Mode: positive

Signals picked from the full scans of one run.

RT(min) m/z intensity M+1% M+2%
2.40 459.242 1.9e4 47 -
2.40 456.236 1.7e4 40 -
2.40 873.512 8.9e3 - -
2.40 467.227 6.7e3 46 -
2.40 692.045 5.6e3 116 -
2.41 257.979 5.5e3 - -
2.42 329.691 6.0e3 - -
2.42 368.228 4.7e3 - -
2.42 718.308 8.2e3 36 -
2.42 362.189 6.2e3 - -
2.43 718.302 9.8e3 30 -
2.43 273.951 7.1e3 - -
2.43 168.023 4.1e3 - -
2.43 547.953 1.1e4 - -
2.44 283.175 2.1e4 - -
2.44 321.131 4.3e3 - -
2.44 533.865 4.0e3 - -
2.44 118.122 6.3e3 - -
2.44 686.316 4.8e3 - -
2.45 317.669 1.1e4 35 -
2.45 155.155 1.1e4 - -
2.45 504.936 7.0e3 68 -
2.45 429.236 4.0e3 27 -
2.45 316.212 7.8e3 22 -
2.46 236.073 4.9e3 - -
2.47 548.285 8.8e3 - -
2.47 218.974 4.7e3 - -
2.48 470.723 1.0e4 45 -
2.48 461.251 8.2e3 67 -
2.48 437.730 5.8e3 - -
2.48 548.621 4.1e3 - -
2.49 301.119 7.5e3 16 -
2.49 333.878 6.2e3 53 -
2.49 424.897 4.0e3 77 -
2.49 384.772 1.3e4 - -
2.49 481.248 5.7e3 45 -
2.50 174.021 1.5e4 - -
2.50 505.264 5.0e3 68 -
2.51 439.249 5.6e3 - -
2.51 188.070 1.3e4 12 -
2.51 285.100 1.1e4 - -
2.51 247.144 9.4e3 - -
2.51 319.094 4.6e3 - -
2.51 210.057 4.3e3 - -
2.51 344.180 4.0e3 - -
2.52 88.952 2.3e4 - -
2.52 188.919 1.4e4 - -
2.52 318.879 1.3e4 - -
2.52 231.907 9.2e3 - -
2.52 120.080 8.0e3 - -
2.52 100.112 7.6e3 - -
2.52 77.038 7.6e3 - -
2.52 280.099 6.9e3 - -
2.52 88.020 6.9e3 - -
2.52 585.374 1.1e4 28 -
2.52 218.977 4.7e3 - -
2.53 167.012 1.9e4 - -
2.53 255.945 1.6e4 - -
2.53 765.368 6.3e3 75 -
2.53 523.233 6.3e3 92 -
2.53 392.929 5.1e3 - -
2.55 130.158 5.1e3 - -
2.56 327.200 3.0e4 13 -
2.56 344.227 1.8e4 16 -
2.56 365.155 5.3e3 - -
2.56 530.785 4.4e3 66 -
2.57 346.140 2.5e4 32 -
2.57 112.978 1.3e4 - -
2.57 318.163 4.1e3 - -
2.57 231.098 1.2e4 34 -
2.57 126.989 5.2e3 - -
2.57 236.070 4.2e3 - -
2.57 552.255 3.9e3 - -
2.58 372.217 4.7e3 44 -
2.58 543.964 4.0e3 - -
2.58 526.294 2.4e4 - -
2.58 526.046 2.1e4 70 -
2.58 358.197 1.6e4 - -
2.58 526.798 5.8e3 - -
2.58 701.053 5.6e3 110 -
2.58 421.242 5.3e3 - -
2.59 472.289 1.3e4 46 -
2.59 279.092 7.7e3 - -
2.59 236.073 4.3e3 - -
2.59 377.546 4.0e3 61 -
2.59 239.966 7.3e3 - -
2.60 578.312 6.1e3 - -
2.60 715.651 4.1e3 - -
2.60 770.737 1.4e4 - -
2.60 660.776 1.4e4 - -
2.60 660.920 1.2e4 - -
2.60 827.756 1.1e4 69 -
2.60 770.568 1.1e4 83 -
2.60 710.507 1.0e4 - -
2.60 660.632 9.7e3 - -
2.60 993.703 9.6e3 - -
2.60 834.415 8.6e3 - -
2.60 661.062 8.4e3 - -
2.60 452.729 7.3e3 55 -
2.60 578.430 6.4e3 - -
2.60 578.302 6.3e3 37 -
2.60 792.078 6.0e3 48 -
2.60 678.927 5.9e3 - -
2.60 679.353 5.6e3 - -
2.60 715.357 5.4e3 - -
2.60 660.491 5.0e3 - -
2.60 661.207 4.8e3 - -
2.60 770.403 4.6e3 66 -
2.60 578.557 4.3e3 - -
2.60 791.910 4.2e3 139 -
2.60 792.408 4.2e3 - -
2.61 827.926 2.6e4 138 -
2.61 828.423 2.4e4 - -
2.61 710.366 2.3e4 - -
2.61 709.652 1.4e4 39 -
2.61 621.320 1.4e4 - -
2.61 621.450 1.4e4 - -
2.61 621.574 1.1e4 - -
2.61 621.196 9.9e3 68 -
2.61 679.067 7.3e3 - -
2.61 993.302 6.0e3 36 -
2.61 834.249 5.6e3 135 -
2.61 621.072 5.1e3 - -
2.61 771.239 4.9e3 - -
2.61 715.210 4.7e3 - -
2.61 578.185 4.6e3 - -
2.61 679.495 4.2e3 - -
2.61 671.071 4.2e3 - -
2.61 994.108 4.1e3 - -
2.61 652.807 2.7e4 62 -
2.61 993.511 7.7e3 - -
2.61 448.190 7.6e3 68 -
2.61 993.907 6.0e3 - -
2.61 834.758 4.4e3 - -
2.62 261.795 2.6e4 37 -
2.62 599.352 1.1e4 35 -
2.62 256.119 6.7e3 - -
2.62 498.301 4.5e3 - -
2.62 384.203 2.2e4 47 -
2.62 395.195 1.3e4 37 -
2.62 403.178 9.8e3 40 -
2.62 767.401 7.6e3 39 -
2.62 411.158 6.2e3 44 -
2.63 456.849 8.1e3 - -
2.63 457.046 5.7e3 - -
2.63 574.697 4.5e3 - -
2.63 574.296 4.1e3 - -
2.63 456.648 6.1e3 - -
2.63 574.499 5.3e3 - -
2.64 733.844 1.0e4 74 -
2.64 502.216 7.8e3 67 -
2.64 236.070 4.3e3 - -
2.64 273.951 5.9e3 - -
2.64 126.989 4.6e3 - -
2.65 272.933 8.4e3 - -
2.65 190.089 6.3e3 - -
2.66 388.253 2.9e4 15 -
2.66 371.226 1.6e4 17 -
2.66 594.117 1.4e4 - -
2.66 495.094 5.9e3 - -
2.67 593.906 1.8e4 - -
2.67 593.708 1.2e4 - -
2.67 594.306 9.5e3 - -
2.67 495.260 6.7e3 - -
2.67 594.514 5.0e3 - -
2.67 741.882 4.6e3 133 -
2.67 409.183 4.2e3 - -
2.67 494.275 1.5e4 - -
2.67 494.021 1.4e4 58 -
2.67 667.095 1.1e4 45 -
2.67 666.842 8.4e3 110 -
2.67 658.356 6.4e3 103 -
2.67 519.762 4.6e3 62 -
2.68 699.104 1.2e4 27 -
2.68 699.356 1.6e4 46 -
2.68 273.955 6.4e3 - -
2.68 687.321 4.0e3 69 -
2.69 272.186 1.6e4 - -
2.69 147.091 1.3e4 - -
2.69 450.503 7.4e3 - -
2.69 450.252 6.3e3 58 -
2.69 605.311 5.3e3 69 -
2.69 627.298 4.4e3 - -
2.69 336.194 4.4e3 - -
2.69 377.146 4.1e3 - -
2.69 328.160 3.3e4 32 -
2.69 219.108 1.4e4 - -
2.69 215.125 8.8e3 - -
2.69 306.144 8.5e3 - -
2.69 543.615 8.0e3 87 -
2.69 488.318 5.7e3 - -
2.69 375.235 5.1e3 - -
2.69 298.159 4.3e3 - -
2.70 830.812 4.5e3 - -
2.70 787.369 1.4e4 48 -
2.70 766.961 1.2e4 - -
2.70 830.399 8.8e3 - -
2.70 787.120 8.7e3 124 -
2.70 830.201 7.2e3 - -
2.70 830.602 7.1e3 - -
2.70 638.966 6.6e3 - -
2.70 506.624 6.5e3 87 -
2.70 958.451 6.5e3 - -
2.70 763.363 5.7e3 - -
2.70 330.204 5.5e3 - -
2.70 763.564 4.9e3 - -
2.70 686.352 4.1e3 72 -
2.70 829.996 3.9e3 80 -
2.71 948.964 2.9e4 - -
2.71 766.562 2.7e4 - -
2.71 947.961 2.2e4 - -
2.71 766.363 2.1e4 - -
2.71 766.767 2.1e4 - -
2.71 957.951 1.2e4 - -
2.71 766.164 1.0e4 66 -
2.71 957.697 9.8e3 93 -
2.71 220.063 9.3e3 - -
2.71 630.100 8.4e3 - -
2.71 793.384 7.8e3 - -
2.71 793.185 7.4e3 - -
2.71 461.266 7.2e3 - -
2.71 774.149 6.9e3 - -
2.71 763.372 6.9e3 - -
2.71 461.014 6.7e3 - -
2.71 773.952 6.5e3 - -
2.71 638.974 6.2e3 - -
2.71 793.585 5.9e3 - -
2.71 393.758 5.4e3 - -
2.71 638.804 5.4e3 82 -
2.71 774.353 5.3e3 - -
2.71 915.447 4.8e3 - -
2.71 630.501 4.5e3 - -
2.71 953.704 4.1e3 97 -
2.71 763.165 4.6e3 - -
2.72 587.321 8.1e3 57 -
2.72 755.367 4.7e3 - -
2.72 749.124 2.0e4 131 -
2.72 749.877 1.5e4 - -
2.72 511.760 8.7e3 - -
2.72 511.510 8.2e3 74 -
2.72 516.309 5.9e3 50 -
2.72 573.306 5.6e3 - -
2.72 682.005 5.0e3 - -
2.72 465.920 5.0e3 63 -
2.72 698.376 4.8e3 61 -
2.72 402.747 4.8e3 42 -
2.73 517.262 5.9e3 55 -
2.73 737.390 1.4e4 82 -
2.73 504.582 8.9e3 - -
2.74 506.269 6.0e3 59 -
2.74 118.122 5.8e3 - -
2.74 394.874 5.2e3 59 -
2.74 218.974 5.0e3 - -
2.74 478.237 2.1e4 66 -
2.74 478.489 2.0e4 29 -
2.74 637.643 9.0e3 60 -
2.74 257.979 5.1e3 - -
2.74 487.725 4.3e3 62 -
2.74 487.974 3.9e3 - -
2.75 400.586 9.7e3 68 -
2.75 218.151 6.4e3 - -
2.75 431.428 4.5e3 - -
2.75 437.235 2.8e4 16 -
2.75 538.785 2.3e4 - -
2.75 538.531 1.7e4 85 -
2.75 300.199 1.1e4 37 -
2.75 415.251 9.6e3 - -
2.75 279.092 7.8e3 - -
2.75 539.288 7.1e3 - -
2.75 431.028 5.4e3 - -
2.75 431.231 5.3e3 - -
2.75 591.297 4.8e3 71 -
2.76 599.389 2.6e4 35 -
2.76 360.236 5.8e3 - -
2.76 539.281 4.9e3 - -
2.76 688.771 5.3e3 - -
2.77 343.128 9.6e3 14 -
2.77 413.682 6.9e3 - -
2.77 788.418 4.4e3 - -
2.78 397.227 2.0e4 45 -
2.78 583.313 7.0e3 94 -
2.78 437.739 4.5e3 - -
2.78 456.230 4.3e3 - -
2.78 437.986 4.1e3 - -
2.78 911.946 9.1e3 87 -
2.78 443.428 5.1e3 - -
2.78 608.306 4.5e3 68 -
2.79 248.223 1.6e4 16 -
2.79 443.624 5.6e3 - -
2.79 441.789 5.0e3 50 -
2.79 620.949 3.9e3 106 -
2.80 239.966 7.4e3 - -
2.80 245.135 5.6e3 - -
2.80 169.045 4.4e3 - -
2.80 713.845 4.4e3 - -
2.80 609.293 8.4e3 44 -
2.80 462.257 6.2e3 - -
2.80 443.271 6.1e3 - -
2.80 305.150 6.0e3 44 -
2.80 640.337 5.1e3 - -
2.81 640.138 5.4e3 - -
2.81 218.977 4.3e3 - -
2.82 497.305 5.2e3 - -
2.82 257.975 4.9e3 27 -
2.82 273.095 4.1e3 - -
2.82 497.137 5.0e3 46 -
2.83 459.280 4.9e3 - -
2.84 476.305 2.7e4 20 -
2.84 481.261 1.8e4 21 -
2.84 498.945 9.2e3 74 -
2.84 299.492 5.0e3 36 -
2.85 307.483 2.6e4 25 -
2.85 597.991 6.6e3 27 -
2.85 431.996 1.0e4 21 -
2.85 308.482 5.5e3 24 -
2.86 538.529 7.5e3 33 -
2.86 538.282 7.4e3 - -
2.86 433.941 6.7e3 65 -
2.86 554.263 5.0e3 82 -
2.87 594.613 1.1e4 85 -
2.87 434.194 7.1e3 - -
2.87 578.254 6.5e3 80 -
2.87 236.999 4.6e3 - -
2.87 847.897 3.9e3 91 -
2.87 393.202 1.5e4 - -
2.87 523.932 6.9e3 109 -
2.87 469.499 5.8e3 60 -
2.87 469.753 5.7e3 - -
2.87 147.035 4.5e3 - -
2.88 393.452 1.3e4 - -
2.88 520.803 6.6e3 62 -
2.89 516.313 1.6e4 26 -
2.90 475.326 4.2e3 - -
2.90 681.381 8.5e3 87 -
2.91 199.187 4.4e3 - -
2.91 520.332 1.8e4 - -
2.91 525.288 1.2e4 - -
2.91 224.072 5.1e3 - -
2.93 304.211 5.6e3 - -
2.93 126.990 4.9e3 - -
2.93 237.002 4.5e3 - -
2.94 506.758 4.2e3 38 -
2.95 599.841 4.6e3 - -
2.97 564.358 1.3e4 23 -
2.97 569.310 7.9e3 - -
2.98 276.126 6.0e3 - -
2.99 459.479 2.3e4 - -
2.99 459.232 2.2e4 59 -
2.99 611.971 9.4e3 117 -
2.99 459.978 5.0e3 - -
3.00 666.349 1.3e4 - -
3.00 666.548 1.3e4 - -
3.00 265.223 8.1e3 - -
3.00 666.151 7.6e3 31 -
3.00 555.461 7.2e3 35 -
3.00 555.623 6.4e3 - -
3.00 666.947 4.9e3 - -
3.00 684.815 3.9e3 - -
3.00 666.744 8.4e3 - -
3.01 616.665 3.9e3 - -
3.01 783.355 6.3e3 - -
3.02 241.981 3.3e4 - -
3.02 273.955 9.2e3 - -
3.02 151.035 8.8e3 - -
3.02 100.112 6.8e3 - -
3.02 239.966 7.9e3 - -
3.03 784.354 1.1e4 55 -
3.03 652.025 8.7e3 102 -
3.03 608.384 8.9e3 - -
3.03 535.557 7.6e3 67 -
3.04 720.330 5.0e3 75 -
3.04 613.336 4.4e3 - -
3.04 493.208 4.2e3 - -
3.05 646.842 8.4e3 68 -
3.06 520.269 9.6e3 71 -
3.07 257.979 4.8e3 - -
3.08 496.588 4.3e3 75 -
3.09 556.990 2.0e4 94 -
3.09 427.480 5.1e3 50 -
3.09 569.637 4.9e3 77 -
3.09 834.975 3.9e3 113 -
3.09 652.410 6.3e3 - -
3.09 427.734 5.3e3 - -
3.10 326.067 4.3e3 - -
3.10 539.298 4.8e3 104 -
3.10 126.994 4.4e3 - -
3.11 243.206 1.7e4 - -
3.11 497.210 1.6e4 69 -
3.11 167.548 4.9e3 - -
3.11 745.313 4.0e3 68 -
3.12 552.308 7.1e3 51 -
3.12 506.523 5.0e3 - -
3.12 506.266 4.8e3 76 -
3.12 585.840 8.7e3 64 -
3.12 422.552 6.9e3 66 -
3.12 633.317 5.1e3 53 -
3.13 326.826 7.5e3 49 -
3.13 655.887 5.4e3 82 -
3.13 513.813 4.5e3 - -
3.13 913.426 4.0e3 - -
